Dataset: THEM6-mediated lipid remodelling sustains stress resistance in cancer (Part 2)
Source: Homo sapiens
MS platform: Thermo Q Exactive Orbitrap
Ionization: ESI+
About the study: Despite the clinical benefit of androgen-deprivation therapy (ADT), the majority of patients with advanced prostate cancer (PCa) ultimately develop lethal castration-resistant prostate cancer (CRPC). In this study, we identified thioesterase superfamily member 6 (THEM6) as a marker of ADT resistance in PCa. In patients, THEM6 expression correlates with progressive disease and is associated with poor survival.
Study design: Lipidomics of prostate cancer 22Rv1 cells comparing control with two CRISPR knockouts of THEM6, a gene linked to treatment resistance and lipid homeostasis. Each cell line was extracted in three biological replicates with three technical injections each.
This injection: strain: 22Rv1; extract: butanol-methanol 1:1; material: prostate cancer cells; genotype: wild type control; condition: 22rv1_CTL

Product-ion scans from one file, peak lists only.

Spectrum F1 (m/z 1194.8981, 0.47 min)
441.271 96; 458.298 85; 539.288 72; 540.643 100; 583.200 92; 592.817 91; 668.917 95

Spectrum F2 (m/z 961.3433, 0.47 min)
739.081 100

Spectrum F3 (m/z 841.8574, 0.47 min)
810.613 100

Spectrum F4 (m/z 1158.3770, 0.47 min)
441.273 79; 485.297 100; 546.349 52; 617.389 56; 679.430 45; 723.447 76; 987.924 55; 1030.637 62; 1031.623 66; 1074.669 94; 1118.697 75

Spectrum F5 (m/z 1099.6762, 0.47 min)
414.269 33; 415.257 23; 441.273 100; 443.286 19; 444.610 21; 458.296 26; 459.283 37; 485.297 29; 503.311 32; 617.379 35; 679.416 29; 696.435 25; 705.435 29; 722.452 26; 723.448 32; 871.525 20; 898.558 28; 899.554 42; 942.580 32; 960.598 47; 986.611 34; 987.607 46; 1004.639 32; 1030.644 44; 1074.676 32; 1075.653 80; 1092.678 30

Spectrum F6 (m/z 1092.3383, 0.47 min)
414.270 38; 415.255 77; 441.269 76; 459.283 40; 485.296 40; 502.324 44; 529.325 29; 547.337 44; 591.371 29; 634.407 34; 723.442 35; 810.509 32; 854.530 47; 898.560 44; 899.560 39; 916.570 46; 925.541 28; 942.586 41; 986.609 42; 1030.634 100; 1075.179 30; 1075.658 45

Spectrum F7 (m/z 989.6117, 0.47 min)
414.271 40; 415.256 32; 441.270 100; 459.287 41; 485.297 46; 503.309 42; 529.327 40; 547.335 43; 617.379 50; 634.400 31; 635.388 31; 678.430 36; 679.408 35; 723.458 37; 740.470 37; 811.495 33; 828.517 45; 854.530 41; 855.525 32; 898.550 33; 899.544 43; 942.577 47; 943.584 40; 960.595 34; 986.612 42; 987.600 52

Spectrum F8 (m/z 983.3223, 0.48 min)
415.256 49; 441.270 91; 458.297 45; 459.281 100; 485.298 36; 503.311 39; 529.325 44; 546.353 42; 547.338 55; 617.380 55; 635.389 48; 679.418 38; 722.451 37; 723.442 46; 811.501 86; 828.521 33; 854.540 37; 872.543 32; 899.556 35; 916.574 46; 942.590 48; 943.582 41; 960.596 49; 961.616 33

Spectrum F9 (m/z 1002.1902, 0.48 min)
403.341 21; 415.255 56; 416.708 22; 441.270 100; 485.296 29; 503.314 28; 529.325 38; 617.375 34; 661.404 34; 810.519 33; 811.504 43; 828.520 30; 855.530 47; 916.585 35; 942.583 38; 943.593 30; 986.611 41; 987.620 29

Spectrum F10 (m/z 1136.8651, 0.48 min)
414.272 30; 417.874 23; 418.789 23; 441.272 100; 462.901 21; 485.295 42; 502.322 36; 503.082 24; 503.309 30; 529.326 26; 546.353 29; 548.231 23; 722.449 28; 766.499 30; 810.506 42; 855.531 37; 942.582 37; 1074.661 43

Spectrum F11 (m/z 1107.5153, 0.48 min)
441.272 100; 485.296 45; 502.323 29; 529.319 42; 546.351 32; 547.338 35; 573.347 39; 591.367 43; 602.318 28; 614.805 26; 679.421 36; 722.459 46; 766.486 33; 811.505 41; 942.573 31; 960.594 48; 987.609 64; 1030.631 31; 1031.639 34; 1074.657 54; 1092.672 41

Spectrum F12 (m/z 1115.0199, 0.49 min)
414.271 32; 415.254 25; 432.276 25; 439.255 21; 441.270 100; 443.288 19; 458.296 27; 485.298 39; 502.321 21; 503.312 28; 529.319 24; 564.928 19; 591.360 24; 617.380 23; 679.416 25; 767.474 28; 810.504 26; 811.504 24; 854.542 27; 943.572 24; 986.611 23; 987.621 23; 988.594 21; 1004.626 30; 1014.593 20; 1048.648 24; 1101.655 22; 1115.031 59

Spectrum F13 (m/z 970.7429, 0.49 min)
408.629 51; 415.254 56; 441.271 99; 459.280 80; 485.303 62; 503.309 76; 527.304 61; 529.325 50; 547.343 62; 573.350 91; 635.397 100; 661.408 76; 677.119 51; 679.423 59; 682.712 52; 728.449 71; 749.467 59; 828.517 56; 855.510 72; 872.553 64; 898.554 72; 960.600 97

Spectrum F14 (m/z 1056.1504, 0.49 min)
414.271 38; 415.258 41; 441.270 100; 458.297 81; 459.282 25; 485.297 87; 502.325 40; 529.324 34; 590.381 32; 591.363 37; 634.401 34; 678.433 34; 696.437 31; 723.457 30; 766.481 41; 784.496 31; 793.481 24; 810.502 28; 841.553 26; 854.536 28; 898.570 29; 899.547 45; 916.594 25; 917.590 25; 943.590 28; 986.608 37; 1004.627 33; 1030.636 81

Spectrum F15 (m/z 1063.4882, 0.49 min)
414.271 29; 415.258 37; 441.270 100; 443.286 22; 458.296 24; 459.282 42; 485.296 36; 503.307 32; 529.328 45; 546.348 28; 573.348 26; 590.382 29; 678.427 34; 705.435 32; 722.459 27; 723.447 27; 766.484 25; 767.466 27; 810.511 27; 811.492 24; 898.557 33; 987.606 25; 1030.639 28; 1057.638 27; 1063.496 24

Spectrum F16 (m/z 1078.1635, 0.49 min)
414.270 38; 415.256 34; 441.271 77; 458.295 36; 485.298 100; 502.324 31; 529.319 47; 591.365 33; 617.376 29; 661.402 33; 722.457 33; 766.477 29; 810.501 42; 811.497 33; 854.539 34; 942.589 48; 986.611 40; 987.607 35; 1004.626 34; 1031.639 43; 1049.664 31; 1074.652 36; 1075.674 33

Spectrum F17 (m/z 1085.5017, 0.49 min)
414.271 47; 441.273 100; 458.299 49; 485.296 93; 529.327 41; 547.342 33; 590.369 32; 617.372 41; 678.434 34; 722.452 95; 767.480 41; 784.476 32; 794.484 33; 811.494 43; 837.500 32; 855.529 35; 898.563 87; 899.552 42; 917.575 37; 942.574 39; 943.595 36; 1004.606 43; 1030.634 77; 1031.641 44; 1074.656 39

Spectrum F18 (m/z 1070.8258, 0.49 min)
415.256 30; 441.271 100; 458.298 24; 485.297 39; 529.325 36; 546.353 35; 573.349 23; 590.375 30; 591.365 27; 634.404 39; 652.422 26; 722.458 24; 723.449 26; 784.486 29; 811.492 34; 855.517 34; 898.563 33; 916.566 35; 942.577 27; 943.574 61; 1048.656 31; 1049.646 25

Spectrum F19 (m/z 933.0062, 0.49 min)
406.249 26; 414.272 28; 415.255 39; 432.278 27; 439.254 28; 441.273 100; 485.299 26; 503.305 44; 529.326 32; 547.339 30; 591.365 47; 608.380 25; 635.391 30; 652.424 39; 678.430 30; 723.448 32; 766.476 30; 767.478 33; 784.492 34; 810.501 34; 855.529 26; 872.545 29; 898.565 43; 899.550 36; 916.566 51

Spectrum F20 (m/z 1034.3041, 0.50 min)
415.255 48; 441.270 93; 458.298 50; 459.283 45; 485.298 50; 502.327 83; 503.310 100; 573.347 31; 617.378 35; 652.419 31; 678.422 32; 696.425 30; 722.455 50; 723.439 32; 738.443 38; 749.455 48; 766.493 32; 767.480 30; 811.506 44; 828.518 42; 854.537 31; 855.535 42; 942.585 38; 960.596 33; 986.607 35; 1004.627 41; 1031.653 33

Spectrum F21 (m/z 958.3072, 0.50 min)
414.268 33; 415.254 29; 441.272 100; 485.295 27; 486.304 25; 498.440 22; 503.314 27; 517.744 24; 573.350 24; 591.360 26; 634.404 25; 678.441 36; 740.469 38; 766.492 29; 811.487 32; 855.534 49; 899.557 85

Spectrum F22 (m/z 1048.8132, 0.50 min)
414.270 32; 439.261 25; 441.270 100; 459.283 25; 485.296 54; 502.325 25; 503.311 28; 529.319 52; 547.339 31; 573.347 40; 591.370 28; 635.383 26; 723.442 48; 766.484 40; 837.514 31; 854.542 38; 855.521 37; 899.559 31; 916.575 36; 943.578 31; 960.593 37; 986.624 83; 987.626 39; 988.598 26; 1004.612 40; 1030.636 31; 1031.635 46; 1039.135 35

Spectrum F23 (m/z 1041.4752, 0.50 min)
414.268 45; 415.258 40; 428.651 26; 441.272 100; 485.305 30; 502.317 35; 529.326 49; 573.350 38; 591.365 38; 617.377 45; 620.392 28; 661.411 32; 705.433 36; 722.448 48; 740.473 40; 806.856 34; 810.513 39; 872.544 37; 898.562 36; 942.581 45; 986.602 35; 1004.630 35; 1031.625 38

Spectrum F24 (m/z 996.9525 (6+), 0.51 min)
415.255 38; 417.847 27; 441.271 46; 458.298 28; 473.280 29; 485.296 44; 529.323 47; 591.358 34; 602.883 33; 662.730 33; 678.424 41; 722.633 35; 723.450 49; 766.475 44; 767.471 34; 810.514 36; 811.507 38; 942.592 45; 969.569 46; 1005.611 34; 1136.711 43; 1251.752 100; 1312.826 37; 1383.837 47; 1400.853 51; 2779.656 44

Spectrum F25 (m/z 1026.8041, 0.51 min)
414.271 26; 441.271 100; 442.269 18; 443.288 18; 458.302 23; 459.283 18; 466.552 18; 485.294 34; 503.313 41; 546.350 23; 564.369 19; 573.343 20; 590.380 24; 591.361 20; 634.402 29; 635.396 23; 705.432 22; 722.458 33; 736.441 22; 784.492 29; 810.509 28; 811.491 28; 855.530 28; 960.582 31; 986.613 36; 987.616 22

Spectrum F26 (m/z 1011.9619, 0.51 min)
401.758 52; 415.255 59; 441.271 82; 458.294 66; 485.294 71; 487.319 53; 502.323 46; 503.308 73; 546.351 59; 591.369 55; 634.402 55; 635.381 95; 704.414 54; 810.512 100; 931.336 63; 986.617 75

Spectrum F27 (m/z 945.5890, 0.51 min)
415.255 45; 441.270 100; 458.291 28; 485.300 42; 503.302 28; 547.338 36; 573.350 35; 590.371 45; 591.365 46; 634.398 41; 661.405 37; 705.422 46; 722.458 37; 723.447 37; 767.478 32; 784.496 32; 810.505 31; 811.493 35; 854.540 35; 898.547 33; 916.575 30; 942.582 36; 943.574 47

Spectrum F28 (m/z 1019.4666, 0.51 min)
415.250 48; 441.271 100; 529.326 67; 540.869 44; 634.404 67; 635.385 46; 679.428 43; 766.483 70; 801.138 49; 810.511 48; 811.493 51; 872.530 44; 898.562 96; 899.545 56; 916.577 58; 943.579 55

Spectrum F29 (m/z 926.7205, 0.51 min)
415.257 54; 441.271 98; 458.297 58; 459.280 84; 503.309 74; 529.319 74; 546.355 62; 547.329 61; 591.369 100; 632.725 67; 634.401 63; 647.169 55; 664.464 55; 678.433 59; 696.435 58; 766.483 60; 810.509 69; 811.497 69; 899.541 63; 916.567 91

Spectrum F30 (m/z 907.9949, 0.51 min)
415.255 73; 441.270 68; 573.356 70; 591.359 72; 635.391 100; 679.416 55; 692.432 67; 727.002 61; 766.488 84; 784.487 78; 846.770 60; 872.542 77; 900.569 67

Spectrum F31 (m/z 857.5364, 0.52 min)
415.254 39; 441.270 59; 442.273 26; 459.284 30; 502.320 30; 503.311 100; 547.337 27; 573.358 40; 591.357 47; 705.441 31; 762.491 25; 765.165 29; 766.478 87; 768.825 29; 811.503 35; 826.498 41

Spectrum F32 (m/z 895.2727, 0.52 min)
414.273 62; 415.257 81; 416.684 41; 441.271 83; 459.282 86; 485.298 71; 502.326 50; 529.327 67; 554.276 50; 590.377 48; 635.392 64; 652.414 49; 679.419 100; 696.435 62; 767.467 69; 772.820 52; 811.489 63; 836.903 56; 855.532 68

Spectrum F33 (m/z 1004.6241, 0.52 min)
441.272 100; 459.279 93; 460.906 64; 476.317 71; 496.899 68; 766.478 80; 943.587 84

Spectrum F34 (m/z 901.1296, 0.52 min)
415.251 27; 421.247 27; 441.270 39; 459.281 100; 485.294 33; 547.335 27; 560.400 26; 573.474 29; 590.377 39; 591.363 36; 608.388 41; 635.391 32; 687.412 28; 723.443 33; 793.757 29; 803.945 41; 811.492 55

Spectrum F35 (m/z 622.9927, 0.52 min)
400.994 47; 408.877 48; 415.254 68; 442.941 53; 459.282 92; 485.299 62; 503.305 100

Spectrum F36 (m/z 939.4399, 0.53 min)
414.272 86; 415.257 85; 441.270 100; 458.296 79; 459.278 61; 499.315 66; 503.309 80; 529.323 67; 916.575 94

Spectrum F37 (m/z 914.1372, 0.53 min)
441.270 100; 459.278 57; 617.376 66; 678.429 64; 899.532 80

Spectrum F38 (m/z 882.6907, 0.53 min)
441.273 100; 459.284 74; 540.549 50; 541.984 59; 591.361 79

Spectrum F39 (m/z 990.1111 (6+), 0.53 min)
415.261 63; 441.272 100; 562.340 50; 590.384 57; 648.089 52; 678.434 58; 854.521 79; 925.549 62; 1048.655 69; 1163.708 67; 1488.892 94; 5259.320 89

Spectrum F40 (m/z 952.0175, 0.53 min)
441.270 100; 520.201 49; 766.503 58; 769.816 64; 900.059 71

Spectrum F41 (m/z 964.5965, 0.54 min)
432.932 83; 481.695 86; 891.173 100

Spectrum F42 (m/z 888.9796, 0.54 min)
452.839 78; 502.322 85; 581.319 92; 683.654 100; 692.739 92

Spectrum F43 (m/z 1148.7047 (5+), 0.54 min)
453.031 65; 471.570 79; 541.843 71; 1101.440 85; 1404.224 100; 2907.310 84

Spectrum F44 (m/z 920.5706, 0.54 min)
539.810 96; 639.038 95; 791.466 100; 829.692 93

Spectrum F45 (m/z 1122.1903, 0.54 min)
409.865 100

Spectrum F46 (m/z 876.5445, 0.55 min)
483.635 87; 568.177 100

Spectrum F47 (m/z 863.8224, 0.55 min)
454.037 22; 485.411 23; 573.337 24; 668.020 100; 857.066 25

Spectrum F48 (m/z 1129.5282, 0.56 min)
436.664 58; 706.988 64; 1084.746 100

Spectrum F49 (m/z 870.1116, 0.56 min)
459.509 100; 770.990 83

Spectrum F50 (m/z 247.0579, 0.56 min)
50.043 7; 59.968 10; 68.913 10; 70.065 14; 98.984 100; 99.073 10; 173.021 81; 175.119 23; 186.913 10; 188.092 17; 247.057 14

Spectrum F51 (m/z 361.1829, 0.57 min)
74.988 3; 78.085 2; 95.873 2; 156.069 3; 158.092 6; 175.119 5; 185.081 3; 214.006 6; 215.114 10; 239.954 2; 361.183 100
